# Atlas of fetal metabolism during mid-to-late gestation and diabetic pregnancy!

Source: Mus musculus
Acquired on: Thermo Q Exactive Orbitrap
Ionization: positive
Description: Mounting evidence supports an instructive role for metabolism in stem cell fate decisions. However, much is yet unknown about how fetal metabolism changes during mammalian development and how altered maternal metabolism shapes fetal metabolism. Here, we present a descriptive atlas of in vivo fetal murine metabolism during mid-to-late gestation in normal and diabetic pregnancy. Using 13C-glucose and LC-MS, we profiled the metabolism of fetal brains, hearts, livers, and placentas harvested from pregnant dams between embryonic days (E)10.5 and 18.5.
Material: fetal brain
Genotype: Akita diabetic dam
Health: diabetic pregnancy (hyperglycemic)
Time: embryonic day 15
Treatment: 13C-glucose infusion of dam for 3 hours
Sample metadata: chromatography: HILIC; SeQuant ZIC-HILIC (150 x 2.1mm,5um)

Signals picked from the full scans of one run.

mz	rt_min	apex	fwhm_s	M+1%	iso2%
228.0060	20.03	6.5e3	35	-	-
152.9232	20.03	5.2e3	21	-	-
356.0140	20.03	5.0e3	17	-	-
154.0858	20.03	3.7e3	38	-	-
209.0682	20.09	6.6e4	90	-	-
202.9173	20.09	3.1e4	35	12	21
218.8950	20.09	2.5e4	45	-	-
250.8907	20.09	1.2e4	35	-	-
312.8988	20.09	1.2e4	42	-	-
434.8661	20.09	1.2e4	35	-	-
234.9219	20.09	1.1e4	31	-	-
242.9094	20.09	1.1e4	38	-	-
284.8662	20.09	1.1e4	35	-	-
378.8721	20.09	9.6e3	140	-	-
212.0666	20.09	8.7e3	52	-	-
308.8810	20.09	7.3e3	38	-	-
278.9111	20.09	7.2e3	21	-	-
312.8905	20.09	7.0e3	32	-	-
211.0666	20.09	5.3e3	35	-	-
313.9324	20.09	5.1e3	35	-	-
218.0416	20.09	4.7e3	28	-	-
228.9093	20.09	4.5e3	21	-	-
138.9435	20.09	4.1e3	14	-	-
312.0242	20.09	4.0e3	14	-	-
212.1267	20.14	5.1e4	35	8	-
162.0701	20.14	1.5e4	235	-	-
212.1142	20.14	1.1e4	62	-	-
390.8757	20.14	1.1e4	42	-	-
438.8373	20.14	1.1e4	70	-	-
367.9100	20.14	9.2e3	42	-	-
212.0724	20.14	8.7e3	90	-	-
175.1185	20.20	6.4e3	184	-	-
212.0581	20.26	3.8e4	14	-	-
171.1717	20.26	5.5e3	170	-	-
300.1935	20.26	5.4e3	63	-	-
134.0807	20.26	5.1e3	204	-	-
153.0502	20.26	3.7e3	35	-	-
159.1012	20.26	3.5e3	21	-	-
206.1383	20.32	3.8e3	21	-	-
212.1301	20.38	5.0e4	14	-	-
296.9167	20.38	5.0e3	98	-	-
253.1465	20.38	4.2e3	59	-	-
331.0007	20.38	4.1e3	35	-	-
198.0161	20.38	4.1e3	143	-	-
212.1349	20.44	1.3e4	25	-	-
206.9431	20.44	7.3e3	160	-	-
184.9608	20.44	6.7e3	160	-	-
292.9069	20.44	5.6e3	102	-	-
164.9295	20.55	1.3e4	163	-	-
234.9171	20.55	8.7e3	163	-	-
274.9583	20.55	7.6e3	153	-	-
116.1069	20.55	3.8e3	25	-	-
257.1487	20.61	1.2e4	53	-	-
228.9500	20.61	9.7e3	163	-	-
198.9611	20.61	6.2e3	153	-	-
278.9269	20.61	5.5e3	135	-	-
274.9352	20.61	4.8e3	77	-	-
216.1225	20.61	4.2e3	88	-	-
250.9324	20.61	4.2e3	95	-	-
212.1298	20.67	5.1e4	14	-	-
99.0555	20.67	5.2e3	211	-	-
146.1171	20.67	4.7e3	49	-	-
204.1591	20.67	4.1e3	28	-	-
219.9821	20.73	3.3e4	167	-	-
140.9711	20.73	2.3e4	163	-	-
218.9478	20.73	1.8e4	163	-	-
340.9144	20.73	1.8e4	166	-	-
216.0473	20.73	1.4e4	170	-	-
212.0745	20.73	1.1e4	35	-	-
89.0712	20.73	5.7e3	187	-	-
161.0496	20.73	4.3e3	70	-	-
205.1178	20.73	4.3e3	32	-	-
161.0917	20.73	3.7e3	42	-	-
118.0818	20.73	3.6e3	52	-	-
198.0004	20.79	3.3e4	187	-	-
296.9248	20.79	2.4e4	166	-	-
145.0184	20.79	2.2e4	422	-	-
180.0023	20.79	8.1e3	153	-	-
102.0131	20.79	7.4e3	215	-	-
423.1812	20.79	5.2e3	132	-	-
200.9502	20.79	4.3e3	129	-	-
189.1224	20.79	4.0e3	81	-	-
271.2256	20.79	3.8e3	21	-	-
212.1766	20.85	5.3e4	66	-	-
362.8963	20.85	9.1e3	160	-	-
384.9038	20.85	7.2e3	156	-	-
458.8837	20.85	4.8e3	132	-	-
206.1019	20.85	4.7e3	98	-	-
536.8611	20.85	4.5e3	60	-	-
100.0394	20.85	4.1e3	35	-	-
298.9206	20.85	4.0e3	24	-	-
273.9590	20.90	6.1e4	170	-	-
144.0426	20.90	7.7e3	191	-	-
240.0472	20.90	7.3e3	167	-	-
232.1172	20.90	4.5e3	70	-	-
421.3201	20.90	4.2e3	87	-	-
422.8622	20.96	8.9e3	170	-	-
256.9824	20.96	6.8e3	150	-	-
275.9771	20.96	5.3e3	143	-	-
223.9535	20.96	4.9e3	149	-	-
171.0527	20.96	4.2e3	31	-	-
171.1200	20.96	4.0e3	46	-	-
161.9983	20.96	3.9e3	53	-	-
174.0756	20.96	3.9e3	49	-	-
212.1028	21.02	4.2e4	228	-	-
195.9823	21.02	3.4e4	163	-	-
406.8859	21.02	8.4e3	156	-	-
306.9272	21.02	5.8e3	150	-	-
220.9244	21.02	5.7e3	105	-	-
201.9722	21.02	4.1e3	80	-	-
244.9324	21.02	3.7e3	49	-	-
183.0267	21.02	3.5e3	31	-	-
297.9589	21.08	2.8e4	183	-	-
419.8908	21.08	4.9e3	132	-	-
81.0174	21.14	6.6e3	219	-	-
538.8374	21.14	6.5e3	146	-	-
212.0642	21.31	3.5e4	25	-	-
142.9477	21.31	2.1e4	173	-	-
212.1386	21.31	1.5e4	63	-	-
212.0738	21.31	1.1e4	35	-	-
217.9491	21.31	6.6e3	149	-	-
191.0269	21.31	5.3e3	125	-	-
275.9557	21.31	4.6e3	132	-	-
462.1444	21.31	4.4e3	53	-	-
196.9663	21.37	1.2e4	163	-	-
359.9205	21.37	8.7e3	153	-	-
300.2006	21.37	4.0e3	35	-	-
360.9009	21.43	6.2e3	139	-	-
187.1072	21.43	4.7e3	167	-	-
415.9140	21.43	4.1e3	118	-	-
348.9774	21.43	3.8e3	21	-	-
274.9929	21.49	2.6e4	183	-	-
239.9312	21.49	3.9e3	84	-	-
284.2937	21.49	3.5e3	18	-	-
212.1750	21.55	4.9e4	38	-	-
277.9564	21.55	1.2e4	176	-	-
212.1207	21.55	9.5e3	28	-	-
257.9664	21.55	7.0e3	149	-	-
280.9826	21.55	6.0e3	146	-	-
171.0878	21.55	5.7e3	194	-	-
223.9792	21.55	4.7e3	119	-	-
146.1172	21.55	4.6e3	31	-	-
180.0439	21.61	2.8e4	214	-	-
163.0289	21.61	2.4e4	222	-	-
199.0137	21.61	5.3e3	136	-	-
104.0592	21.61	3.7e3	28	-	-
197.0163	21.66	8.1e4	170	-	-
122.0061	21.66	4.0e4	166	-	-
199.9954	21.66	1.8e4	156	-	-
178.9681	21.66	1.3e4	157	-	-
199.9794	21.66	8.8e3	163	-	-
174.0129	21.66	7.0e3	146	-	-
437.9231	21.66	5.9e3	146	-	-
118.0522	21.66	5.8e3	122	-	-
312.9990	21.66	4.8e3	104	-	-
277.9701	21.66	3.8e3	24	-	-
215.9728	21.72	1.3e4	156	-	-
294.0241	21.72	9.3e3	153	-	-
143.0698	21.72	5.0e3	163	-	-
139.0290	21.78	1.3e4	215	-	-
419.9135	21.78	7.7e3	146	-	-
203.0058	21.78	7.5e3	156	-	-
337.9391	21.78	7.4e3	153	-	-
284.9870	21.78	5.6e3	65	-	-
180.9635	21.78	5.5e3	136	-	-
161.0496	21.78	4.0e3	52	-	-
251.9772	21.83	2.2e4	173	-	-
274.9429	21.83	1.8e4	160	-	-
437.8968	21.83	7.4e3	153	-	-
262.9371	21.83	6.7e3	153	-	-
316.9899	21.83	4.8e3	132	-	-
154.0858	21.83	4.1e3	42	-	-
432.8855	21.83	3.8e3	21	-	-
212.0640	21.89	3.7e4	17	-	-
260.9966	21.89	7.1e3	160	-	-
118.0999	21.89	5.7e3	55	-	-
125.0192	21.89	5.6e3	177	-	-
118.0055	21.89	5.5e3	153	-	-
207.0722	21.89	4.0e3	21	-	-
212.0144	21.95	4.9e4	35	-	-
269.0035	21.95	1.6e4	159	-	-
198.0965	21.95	1.2e4	204	-	-
125.0377	21.95	1.1e4	194	-	-
325.9593	21.95	6.8e3	146	-	-
155.9897	21.95	6.8e3	157	-	-
219.9705	21.95	6.5e3	146	-	-
188.0239	21.95	6.3e3	212	-	-
471.8813	21.95	4.1e3	42	-	-
97.9915	22.01	3.8e4	184	-	-
173.0164	22.01	3.0e4	167	-	-
174.0004	22.01	2.7e4	167	-	-
142.0052	22.01	2.3e4	163	-	-
165.0670	22.01	1.3e4	194	-	-
157.0280	22.01	1.2e4	190	-	-
156.0022	22.01	1.1e4	150	-	-
215.1017	22.01	8.1e3	208	-	-
164.0912	22.01	6.6e3	221	-	-
352.9361	22.01	5.2e3	146	-	-
206.1384	22.01	4.4e3	70	-	-
462.8811	22.01	4.4e3	35	-	-
390.8756	22.01	4.4e3	45	-	-
100.0395	22.01	4.1e3	41	-	-
421.3199	22.01	4.0e3	52	-	-
251.9927	22.01	3.9e3	59	-	-
284.2936	22.01	3.9e3	48	-	-
116.1069	22.01	3.8e3	31	-	-
227.0617	22.01	3.7e3	24	-	-
120.0235	22.07	1.7e4	205	-	-
300.9219	22.07	1.3e4	163	-	-
168.0433	22.07	1.2e4	215	-	-
403.9362	22.07	8.0e3	153	-	-
271.0892	22.07	4.8e3	115	-	-
304.9858	22.07	4.0e3	24	-	-
119.0395	22.12	1.3e5	221	-	-
250.9932	22.12	3.7e4	170	-	-
162.0448	22.12	1.6e4	211	-	-
222.9456	22.12	8.2e3	163	-	-
138.0701	22.12	6.9e3	194	-	-
164.0242	22.12	6.5e3	150	-	-
218.9835	22.12	6.3e3	153	-	-
335.9056	22.12	5.5e3	139	-	-
240.9971	22.12	5.2e3	118	-	-
341.9366	22.12	4.6e3	104	-	-
445.0535	22.12	4.3e3	66	-	-
138.0545	22.12	4.2e3	34	-	-
189.1225	22.12	3.7e3	52	-	-
400.8805	22.18	5.6e3	160	-	-
212.0115	22.24	5.7e4	55	7	-
121.0187	22.24	2.8e4	211	-	-
245.0191	22.24	6.8e3	156	-	-
203.9931	22.24	6.8e3	156	-	-
259.9618	22.24	5.5e3	142	-	-
171.0528	22.24	4.3e3	65	-	-
247.9820	22.29	1.2e4	156	-	-
212.1801	22.29	1.2e4	27	-	-
143.0299	22.29	7.3e3	201	-	-
180.0860	22.29	6.0e3	160	-	-
347.9800	22.29	5.4e3	142	-	-
217.0061	22.29	4.6e3	139	-	-
294.0549	22.29	4.2e3	31	-	-
262.1233	22.29	3.5e3	20	-	-
135.0663	22.35	4.4e4	211	-	-
140.9967	22.35	1.7e4	249	-	-
233.9668	22.35	1.7e4	173	-	-
282.9719	22.35	1.2e4	145	-	-
196.1172	22.35	6.0e3	219	-	-
281.9695	22.35	6.0e3	139	-	-
375.9238	22.35	5.9e3	139	-	-
299.9551	22.35	4.4e3	135	-	-
104.0425	22.35	4.2e3	58	-	-
250.9323	22.35	4.1e3	20	-	-
166.0457	22.41	7.9e4	228	12	-
195.9766	22.41	1.7e4	145	-	-
95.0398	22.41	1.2e4	184	-	-
450.0089	22.41	6.4e3	146	-	-
282.9240	22.41	6.0e3	143	-	-
263.9597	22.41	5.1e3	83	-	-
143.0104	22.41	4.7e3	31	-	-
135.0801	22.41	4.3e3	118	-	-
300.2004	22.41	4.1e3	48	-	-
171.1200	22.47	4.5e3	38	-	-
352.9198	22.47	3.6e3	28	-	-
139.0175	22.52	1.3e5	204	5	-
197.0084	22.52	1.3e4	142	-	-
165.0700	22.52	5.6e3	184	-	-
124.0036	22.52	5.5e3	153	-	-
100.0245	22.52	5.0e3	156	-	-
201.1230	22.52	4.8e3	44	-	-
186.0356	22.52	3.8e3	65	-	-
182.0231	22.58	6.2e4	222	-	-
163.0324	22.58	1.5e4	166	-	-
96.9575	22.58	1.5e4	163	-	-
159.0072	22.58	7.1e3	194	-	-
116.0018	22.58	6.3e3	163	-	-
223.9853	22.58	5.8e3	153	-	-
82.0141	22.58	5.6e3	156	-	-
88.0581	22.58	5.2e3	174	-	-
134.0444	22.58	4.8e3	44	-	-
206.1019	22.58	4.7e3	69	-	-
186.9435	22.64	5.1e4	163	-	-
202.9211	22.64	4.7e4	160	-	-
141.0505	22.64	4.6e4	204	15	15
137.9835	22.64	4.6e4	166	-	-
120.9721	22.64	4.0e4	163	-	-
162.9286	22.64	3.8e4	163	-	-
203.9551	22.64	2.6e4	166	-	-
136.9494	22.64	2.1e4	160	-	-
274.0559	22.64	2.1e4	159	-	-
290.0335	22.64	1.7e4	155	-	-
261.9449	22.64	7.4e3	153	-	-
220.9187	22.64	6.4e3	146	-	-
340.0276	22.64	6.4e3	146	-	-
224.0749	22.64	5.6e3	139	-	-
123.0070	22.64	5.5e3	149	-	-
159.1012	22.64	4.3e3	38	-	-
128.9533	22.69	8.8e4	180	-	-
168.9455	22.69	4.1e4	176	-	-
291.0674	22.69	2.1e4	142	-	-
275.0899	22.69	2.0e4	152	-	-
226.9356	22.69	1.9e4	160	-	-
268.8924	22.69	1.3e4	160	-	-
356.0045	22.69	9.9e3	146	-	-
106.9716	22.69	6.1e3	157	-	-
212.1295	22.75	7.7e4	23	-	-
256.0580	22.75	3.6e4	183	-	-
257.1517	22.75	1.8e4	170	-	-
212.0328	22.75	1.8e4	180	-	-
212.1143	22.75	1.8e4	20	-	-
126.0524	22.75	1.5e4	27	-	-
212.0718	22.75	1.3e4	24	-	-
166.9745	22.75	1.1e4	183	-	-
202.0679	22.75	1.1e4	152	-	-
296.0502	22.75	8.8e3	176	-	-
212.1270	22.80	8.5e4	40	-	-
212.1765	22.80	7.9e4	74	-	-
212.0861	22.80	5.8e4	116	-	-
212.1049	22.80	5.6e4	224	-	-
304.2471	22.80	4.3e4	23	-	-
351.9359	22.80	3.9e4	176	-	-
330.2161	22.80	2.5e4	23	-	-
212.1080	22.80	2.5e4	203	-	-
374.9018	22.80	2.4e4	173	-	-
418.8915	22.80	2.1e4	176	-	-
284.1957	22.80	1.9e4	30	-	-
350.3251	22.80	1.8e4	16	-	-
335.1565	22.80	1.4e4	30	-	-
107.0703	22.80	1.4e4	481	-	-
452.3929	22.80	1.2e4	20	-	-
344.0331	22.80	8.3e3	16	-	-
279.1581	22.85	2.2e5	23	20	-
212.0138	22.85	6.7e4	30	-	-
295.2369	22.85	4.4e4	20	-	-
332.2781	22.85	4.2e4	20	-	-
346.9805	22.85	3.6e4	173	-	-
318.2991	22.85	3.3e4	20	-	-
315.2518	22.85	3.3e4	20	-	-
406.2209	22.85	3.2e4	26	25	-
288.2522	22.85	2.9e4	23	-	-
423.2475	22.85	2.7e4	23	-	-
378.8991	22.85	2.4e4	173	-	-
212.0536	22.85	2.2e4	20	-	-
219.0982	22.85	2.1e4	20	-	-
196.0799	22.85	2.0e4	227	-	-
316.2834	22.85	1.8e4	20	-	-
262.2370	22.85	1.7e4	16	-	-
306.2989	22.85	1.6e4	16	-	-
313.9821	22.85	1.6e4	37	-	-
217.1789	22.85	1.6e4	30	-	-
331.0008	22.85	1.6e4	23	-	-
162.1120	22.85	1.6e4	26	-	-
328.2006	22.85	1.5e4	23	-	-
122.0810	22.85	1.4e4	71	-	-
318.9376	22.85	1.4e4	33	-	-
173.1280	22.85	1.3e4	276	-	-
212.1109	22.85	1.3e4	190	-	-
348.3093	22.85	1.3e4	13	-	-
286.2002	22.85	1.3e4	26	-	-
545.9968	22.85	1.3e4	33	-	-
294.2054	22.85	1.2e4	13	-	-
268.1895	22.85	1.2e4	16	-	-
243.1369	22.85	1.2e4	33	-	-
364.3404	22.85	1.2e4	13	-	-
146.1171	22.85	1.1e4	26	-	-
453.9012	22.85	9.2e3	165	-	-
298.2731	22.85	9.0e3	13	-	-
271.2258	22.85	8.7e3	20	-	-
290.2679	22.91	1.7e5	23	19	-
149.0230	22.91	1.4e5	26	10	-
432.2365	22.91	1.1e5	23	29	-
447.9129	22.91	1.1e5	20	11	82
278.2104	22.91	9.2e4	20	15	-
430.8864	22.91	8.0e4	20	-	-
212.0837	22.91	7.7e4	221	-	-
212.0580	22.91	7.1e4	23	-	-
432.8836	22.91	6.8e4	20	-	-
415.2099	22.91	6.5e4	20	25	-
445.9159	22.91	5.9e4	20	-	-
272.2574	22.91	4.9e4	20	-	-
205.0854	22.91	4.9e4	23	-	-
330.1687	22.91	4.7e4	23	24	-
327.0068	22.91	4.6e4	26	-	-
428.8896	22.91	4.5e4	20	-	-
329.0038	22.91	4.4e4	26	-	-
451.9070	22.91	3.5e4	20	-	-
223.0958	22.91	3.5e4	26	-	-
231.1156	22.91	3.5e4	23	-	-
258.2418	22.91	3.4e4	20	-	-
211.1688	22.91	3.1e4	23	-	-
244.2263	22.91	2.9e4	20	-	-
258.2054	22.91	2.9e4	26	-	-
256.2261	22.91	2.6e4	23	-	-
375.9360	22.91	2.6e4	26	-	-
434.8803	22.91	2.5e4	17	-	-
222.1483	22.91	2.5e4	20	-	-
267.2056	22.91	2.4e4	20	-	-
381.2960	22.91	2.4e4	20	-	-
353.2650	22.91	2.3e4	20	-	-
212.1355	22.91	1.9e4	85	-	-
193.1582	22.91	1.7e4	23	-	-
226.1792	22.91	1.7e4	23	-	-
